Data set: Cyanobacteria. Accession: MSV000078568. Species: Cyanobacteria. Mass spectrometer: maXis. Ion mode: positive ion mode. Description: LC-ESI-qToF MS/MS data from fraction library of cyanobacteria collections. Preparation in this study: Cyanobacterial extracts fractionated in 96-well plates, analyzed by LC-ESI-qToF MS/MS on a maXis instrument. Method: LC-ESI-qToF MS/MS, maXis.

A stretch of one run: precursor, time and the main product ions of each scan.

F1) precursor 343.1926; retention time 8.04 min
strong (>30%): 343.1933
medium (5-30%): 109.0970 133.0000 135.1154 136.1283 164.0233 231.0676 237.1121 326.1775 333.3808
weak (<5%): 110.9697 139.0653 161.9347 214.1647 283.2046 330.7007 341.2067 341.3035

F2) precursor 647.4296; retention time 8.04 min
strong (>30%): 343.1947 344.1952
medium (5-30%): 299.2000 343.2539 345.1978 361.2065 362.2006 647.4363
weak (<5%): 211.0652 259.1245 277.0785 317.2175 319.1346 338.6783 344.2834 363.2615 454.2077 631.3792

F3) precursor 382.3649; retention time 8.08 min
strong (>30%): 382.3686
medium (5-30%): 167.0091 182.1021 193.0564 211.1406 216.9438 235.1702 237.1154 248.2425 284.1803 284.8551 293.1807 311.1896 343.1913 344.2051 353.1741 361.2132 364.3704

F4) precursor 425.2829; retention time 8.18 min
strong (>30%): 425.2863
medium (5-30%): 117.9666 147.0373 185.0554 220.9345 251.1270 257.1587 287.0738 288.9151 294.2299 311.2982 325.2841 340.2122 356.2112 383.2797 399.0680 409.3557 422.2859

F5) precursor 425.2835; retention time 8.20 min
strong (>30%): 425.2872
medium (5-30%): 129.9580 186.9334 216.2731 218.0358 218.1279 220.9329 221.0911 288.9187 295.1881 299.1641 341.2403 355.8912 357.1427 409.3388 422.2472 423.2825 423.3289

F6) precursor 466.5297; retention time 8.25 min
strong (>30%): 466.5319
medium (5-30%): 109.0057 131.0814 140.0719 214.2495 220.9285 242.1809 247.8227 268.2940 270.3109 311.1537 314.2827 321.0438 342.8269 423.2552 447.8303 463.7770 464.3224

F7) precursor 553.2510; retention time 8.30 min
strong (>30%): 299.1965 553.2565
medium (5-30%): 171.1266 189.1715 273.1374 277.1751 282.0741 285.1074 289.1579 300.1955 311.1362 363.2432 384.6598 407.2357 528.4944 535.4214 545.5176 551.3456

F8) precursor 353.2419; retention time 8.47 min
strong (>30%): 353.2460
medium (5-30%): 331.3042 351.2217
weak (<5%): 48.9986 109.1016 133.0969 175.0415 207.1289 213.2199 237.9934 257.1460 306.8127 311.2913 313.7190 318.8586 329.7471 333.3058 350.0029

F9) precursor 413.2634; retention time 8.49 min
strong (>30%): 369.2094
medium (5-30%): 98.9763 188.0293 191.0407 219.2134 271.2432 274.0333 277.1722 279.1972 287.2729 334.3130 359.2190 369.2635 369.3194 370.2118 387.2197 388.2231 411.2386

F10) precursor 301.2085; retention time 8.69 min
strong (>30%): 301.2101
medium (5-30%): 62.0085 95.0923 103.0749 119.0867 149.1272 201.1624 240.2394 257.2430 258.2495 259.2672 260.1447 267.2160 269.1129 275.2598 276.2617 298.2786 299.3107

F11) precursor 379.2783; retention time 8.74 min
strong (>30%): 277.1754 295.1940 301.2116 313.2029 331.2173
medium (5-30%): 150.1008 249.1414 251.1601 278.1805 279.1819 296.2007 302.2120 313.7038 314.2053 349.2295 361.2682 362.2648 377.2395

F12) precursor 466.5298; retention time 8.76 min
strong (>30%): 466.5333
weak (<5%): 140.9283 239.1365 252.0895 314.2332 318.2291 331.2154 360.3735 401.1654 424.0089 424.1591 427.1952 428.9370 446.3824 451.3709 464.3214 464.3643 464.4887

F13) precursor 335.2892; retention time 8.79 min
strong (>30%): 335.2911
medium (5-30%): 78.8892 186.1207 202.0555 207.1342 257.2489 273.1472 285.7900 294.7258 295.0289 303.2346 312.7426 313.2094 314.2015 314.7874 331.2165 333.1198 333.2415

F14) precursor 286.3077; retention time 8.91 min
strong (>30%): 284.2942 286.3115
medium (5-30%): 135.0578 248.2489 266.2554
weak (<5%): 106.9005 110.1056 135.1156 146.1141 165.0217 169.0163 178.1647 195.0721 200.0347 225.8993 231.1768 249.2533 283.2819

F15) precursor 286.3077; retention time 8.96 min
strong (>30%): 286.3110
medium (5-30%): 149.0593 177.0747 199.0678 201.1202 220.9359 253.0481 257.1137 268.3039 269.2992 271.2264 273.1440 284.2344 284.2946

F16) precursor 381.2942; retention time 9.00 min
strong (>30%): 381.2990
medium (5-30%): 149.1347 157.1012 217.1962 223.0815 227.7791 233.0418 250.1562 282.0975 314.8652 322.2182 338.3458 339.1790 340.8656 350.6915 358.6678 379.2026 379.2928

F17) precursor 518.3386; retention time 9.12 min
strong (>30%): 159.0556 208.0577 220.9345 221.0636 247.1465 250.0682 277.0890 315.2362 321.1831 380.0869 382.2941 398.3682 427.2284 443.2680 500.3220 502.3834 516.2581 516.3576

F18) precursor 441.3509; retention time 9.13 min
strong (>30%): 441.3528
medium (5-30%): 109.1053 137.1357 217.1987 258.2825 269.0732 271.1668 272.0491 286.3112 314.0598 373.1490 382.9784 398.3156 398.8043 419.8259 419.9156 422.3596 424.2008

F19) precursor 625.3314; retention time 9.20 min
strong (>30%): 625.3372
medium (5-30%): 226.9511 288.9238 342.0565 362.9201 381.2160 473.9900 488.8813 492.8650 508.0681 537.2527 538.2466 556.0729 579.2972 579.4471 580.3002 621.4479 623.3322

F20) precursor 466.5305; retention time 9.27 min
strong (>30%): 466.5338
weak (<5%): 131.9782 140.9848 166.0843 212.0264 242.2873 258.8971 262.9254 265.1537 321.6606 340.8319 349.3876 359.9009 399.3571 405.2974 427.1411 431.2438 462.2388

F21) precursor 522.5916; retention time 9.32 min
strong (>30%): 522.5958
weak (<5%): 149.0980 155.1662 203.9809 269.3054 270.3119 271.3162 274.9592 298.9113 305.1059 313.0804 317.9024 321.8643 457.1567 491.9804 500.9918 520.4944 520.9713

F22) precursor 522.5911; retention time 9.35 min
strong (>30%): 522.5972
medium (5-30%): 520.5757
weak (<5%): 175.0305 218.9154 257.2380 270.3155 271.3163 320.8594 335.9847 374.0921 418.9421 425.9865 428.6732 463.9868 466.2361 491.0363 519.3646 520.8852

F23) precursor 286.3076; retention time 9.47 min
strong (>30%): 286.3111
medium (5-30%): 220.9370 284.2928
weak (<5%): 160.0993 173.1271 175.9036 185.0771 185.9066 197.0234 201.1346 229.2658 241.0862 241.9492 245.8750 253.1213 269.2147 273.2168 282.0981

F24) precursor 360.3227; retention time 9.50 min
strong (>30%): 360.3248
medium (5-30%): 105.0677 122.0944 158.9715 173.0617 226.9535 257.1876 264.8760 265.0251 282.0246 315.1626 323.1736 331.2017 341.3037 357.1436 358.3685

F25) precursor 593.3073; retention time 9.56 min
strong (>30%): 593.3102
medium (5-30%): 162.0492 167.0815 171.1138 182.0461 249.1387 263.1230 264.1290 456.8418 477.2368 494.5797 524.3121 533.2488 534.2641 535.2562 551.2612 552.2653 590.4015

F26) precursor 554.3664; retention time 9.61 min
strong (>30%): 554.3727
medium (5-30%): 147.1191 177.1142 198.2204 226.9495 312.3223 313.3235 329.2440 340.3539 420.8883 426.2534 433.3008 466.8378 518.3217 543.8771 544.4020 551.3513 552.5991

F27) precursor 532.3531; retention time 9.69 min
strong (>30%): 532.3569
medium (5-30%): 150.0965 180.1098 184.8849 255.9283 294.1379 298.6712 354.7853 358.2653 362.7623 395.2525 521.3651 529.3644 530.3638
weak (<5%): 213.0368 402.8903 467.7899 529.8873

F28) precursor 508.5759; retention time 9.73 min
strong (>30%): 508.5809
medium (5-30%): 226.9510 323.2412
weak (<5%): 121.0387 166.0848 304.8980 306.8954 316.8496 371.9055 372.9003 380.2929 384.9453 398.2374 442.1712 450.2433 465.1674 482.2735 506.5994

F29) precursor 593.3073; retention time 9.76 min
strong (>30%): 593.3121
medium (5-30%): 288.9188 463.2177 533.2548 551.2614 552.2673 575.2990
weak (<5%): 433.2461 445.1522 460.2239 461.2329 479.2452 495.2621 523.2691 534.2578 535.2643 576.0002 591.3762

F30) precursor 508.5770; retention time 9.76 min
strong (>30%): 508.5797
medium (5-30%): 133.0854 186.8876 207.0917 241.2685 256.3053 270.1883 271.8073 299.3251 306.8977 319.1501 329.2485 370.9507 444.1491 465.1634 484.2733 492.5161 506.5459

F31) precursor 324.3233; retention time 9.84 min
strong (>30%): 324.3245
medium (5-30%): 95.0847 111.1169 166.1617 184.2115 231.1742 261.9104 280.2289 322.2674
weak (<5%): 286.3121

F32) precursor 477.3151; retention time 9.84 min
strong (>30%): 296.8507 379.2611 408.0197 474.4640 475.3203 475.4734 477.3170
medium (5-30%): 228.2722 257.2384 287.8701 288.9314 306.8926 340.9688 354.2004 435.2178 439.4174 443.7210 445.8323

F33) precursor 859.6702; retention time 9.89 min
strong (>30%): 441.3332
medium (5-30%): 184.8926 221.0290 226.9500 294.9570 320.8654 329.2369 339.1882 369.2077 388.8713 428.0512 442.3346 459.3453 489.8947 610.8704 756.4435 762.2626 848.3771

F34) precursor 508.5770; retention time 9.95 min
strong (>30%): 508.5809
medium (5-30%): 226.9513 441.3330 442.3331 506.5780
weak (<5%): 151.9990 247.0897 301.1795 308.8929 366.1008 379.9232 381.1617 442.8580 463.3255 465.3206 492.2935 492.5497 506.5412

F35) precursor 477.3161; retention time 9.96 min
strong (>30%): 136.0424 162.9393 196.1687 199.0646 201.0351 234.8192 242.2827 263.1255 332.3315 361.9730 402.7250 407.8096 441.3542 445.2724 461.2422 474.4586 475.3151
medium (5-30%): 474.2916

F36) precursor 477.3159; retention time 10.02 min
strong (>30%): 345.3558 474.4526 475.3249 477.3142
medium (5-30%): 97.1000 135.0555 153.0463 226.9536 236.2337 286.7732 418.2661 446.8114 450.2890 474.3202 474.3618 475.2656 475.4713 475.7859

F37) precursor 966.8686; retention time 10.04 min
strong (>30%): 494.5644 495.3022 495.5722 496.5725
medium (5-30%): 220.9284 260.9061 264.7069 288.9141 325.0324 394.2669 422.8253 492.5620 496.3046 496.3742 845.2612 943.7220 963.4755 966.8568

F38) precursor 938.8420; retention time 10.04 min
strong (>30%): 466.5323 467.5369
medium (5-30%): 158.9601 164.8965 226.9454 228.9640 317.2357 361.9659 363.9262 451.3075 495.3132 606.2698 627.7800 634.8732 674.8331 702.8610 866.5549 880.2127

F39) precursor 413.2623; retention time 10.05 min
strong (>30%): 413.2646
medium (5-30%): 109.1008 127.1124 212.9662 220.9338 243.9459 274.2496 286.7456 301.1331 350.1503 407.7811 410.4702 411.3072 411.3498 411.4086 411.4713
weak (<5%): 158.1878 262.9154

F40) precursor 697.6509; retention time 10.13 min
strong (>30%): 360.3236 361.3268
medium (5-30%): 135.0604 158.9644 218.9218 226.9543 295.7238 342.2455 344.2367 365.2914 430.9119 498.8127 548.8940 557.3994 567.2540 607.3792 612.8607 694.9396

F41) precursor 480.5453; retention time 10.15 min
strong (>30%): 480.5499
medium (5-30%): 166.0954 197.0321 228.2727 256.8398 388.7353 464.5246
weak (<5%): 204.8212 270.3119 308.8000 333.2990 333.3280 389.8781 413.2587 414.9325 437.0975 462.4313 478.4880

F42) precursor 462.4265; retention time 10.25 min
strong (>30%): 158.9648 226.9491 228.9530 242.2903 299.1054 347.8046 364.2278 458.2503 460.2817 462.4272
medium (5-30%): 181.0008 192.1458 242.8452 332.3225 421.3346 460.1640 460.5097

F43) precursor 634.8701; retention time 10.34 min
strong (>30%): 158.9622 226.9548 362.9277 430.9186 498.9020 533.2497 565.2773 575.3035 593.2729 594.2930
medium (5-30%): 202.1716 308.9810 379.0012 460.2606 480.4739 533.4249 535.2051 597.0190

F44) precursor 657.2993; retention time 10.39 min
strong (>30%): 539.2415 657.3049
medium (5-30%): 540.2440 541.2449
weak (<5%): 184.8878 235.0912 456.8382 510.1950 524.2187 524.8267 525.2341 533.3051 538.2303 540.1293 542.2450 571.2656 593.7555 654.3259

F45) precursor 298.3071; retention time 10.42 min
strong (>30%): 298.3108
medium (5-30%): 120.0816 141.0894 184.8862 216.0952 247.1188 252.8718 253.8788 268.0828 269.9304 270.8828 275.2571

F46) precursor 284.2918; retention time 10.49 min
strong (>30%): 284.2929
medium (5-30%): 133.0784 136.0544 151.8768 156.0131 157.8681 218.9923 221.9832 223.1739 226.2499 243.8878 245.8811 266.2899 268.3074 269.7405 272.1485 280.3022 282.2817

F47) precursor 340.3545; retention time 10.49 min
strong (>30%): 340.3570
medium (5-30%): 109.1036 158.9654 163.1481 198.1936 224.2158 228.0678 229.0788 240.2276 272.2700 296.2955 303.3070 321.3162 322.3257 338.3501
weak (<5%): 130.9995 272.9436

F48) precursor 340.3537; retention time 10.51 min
strong (>30%): 340.3587
medium (5-30%): 100.0766 121.1005 133.9851 135.0100 135.0539 135.1094 170.1619 190.8928 206.1968 239.1624 241.1827 251.2384 301.0227 303.2992 304.3156 321.3123 338.3452

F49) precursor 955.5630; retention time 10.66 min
strong (>30%): 955.5682
medium (5-30%): 208.9480 233.1233 305.9299 347.1847 362.9313 381.0798 385.1781 483.2775 484.7838 610.5641 657.2853 715.2197 742.2764 808.3032 863.6552 865.7973 888.9717

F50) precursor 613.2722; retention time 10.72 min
strong (>30%): 498.2025 571.2276 613.2783
medium (5-30%): 159.9606 184.8902 224.1144 270.2932 277.2118 283.3327 475.2577 499.2047 499.2397 513.2104 553.2344 572.2350 572.2943 596.8882 611.4250

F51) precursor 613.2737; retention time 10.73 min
strong (>30%): 571.2321 613.2783
medium (5-30%): 362.9296 401.3342 406.9438 469.2466 483.2539 498.2026 499.2029 509.2297 520.6036 520.7579 554.2187 556.2024 572.2375 573.2324 577.3536 609.6531

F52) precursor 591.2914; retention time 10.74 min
strong (>30%): 503.2452 521.2526 591.2988
medium (5-30%): 184.8956 421.2359 456.8487 462.2110 487.2583 488.2212 489.2292 504.2497 504.3063 505.2487 522.2437 549.2479 563.3091 588.4374 589.3907

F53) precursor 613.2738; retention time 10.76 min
strong (>30%): 613.2809
medium (5-30%): 498.2014 553.2175 571.2375 572.2285 611.4186
weak (<5%): 226.9526 242.9297 264.8758 430.2538 483.1783 499.2291 509.2242 556.1829 571.3427 577.3468 582.8895 610.4240

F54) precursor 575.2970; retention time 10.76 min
strong (>30%): 533.2532 575.3015
medium (5-30%): 505.2537 534.2548
weak (<5%): 186.0423 238.9123 242.9284 279.2936 306.9008 372.1552 460.2227 461.2681 474.2398 506.2636 535.2642 572.4174 573.3924 573.4586

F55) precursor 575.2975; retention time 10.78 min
strong (>30%): 533.2556 575.3048
medium (5-30%): 168.9598 421.3338 440.9503 442.8708 474.2384 506.2442 534.2596 573.3941 573.4749
weak (<5%): 268.9438 346.7917 353.9873 380.3165 438.0629 535.2638 572.5626

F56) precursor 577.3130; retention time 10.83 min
strong (>30%): 577.3201
medium (5-30%): 507.2743 535.2710 536.2747
weak (<5%): 434.2467 435.2520 436.2584 447.2169 448.2222 461.2331 462.2382 506.2311 508.2806 534.2600 537.2772 575.2970

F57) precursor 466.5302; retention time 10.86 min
strong (>30%): 466.5317
weak (<5%): 109.0969 158.9572 172.9875 226.9471 231.1128 242.2850 262.9250 293.2122 324.3287 407.2989 407.4033 436.0719 464.4423 464.5020

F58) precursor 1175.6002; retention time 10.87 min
strong (>30%): 599.2965 600.3026
medium (5-30%): 226.9517 362.9256 557.2437 601.3016
weak (<5%): 430.9114 558.2471

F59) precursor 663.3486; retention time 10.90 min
strong (>30%): 663.3539
medium (5-30%): 353.2094 535.2692 536.2714 577.3156 578.3189 599.2976
weak (<5%): 226.9526 362.9293 430.9182 456.8409 533.2516 534.2575 575.2957 576.2994 600.2949 621.3044 661.4520

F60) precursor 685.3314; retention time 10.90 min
strong (>30%): 599.2960 685.3361
medium (5-30%): 226.9509 484.2221 485.2269 515.2719 539.2396 540.2427 557.2449 558.2556 600.3065 683.4352 683.6386
weak (<5%): 158.9650 469.2043 542.2584 599.0770 681.8591
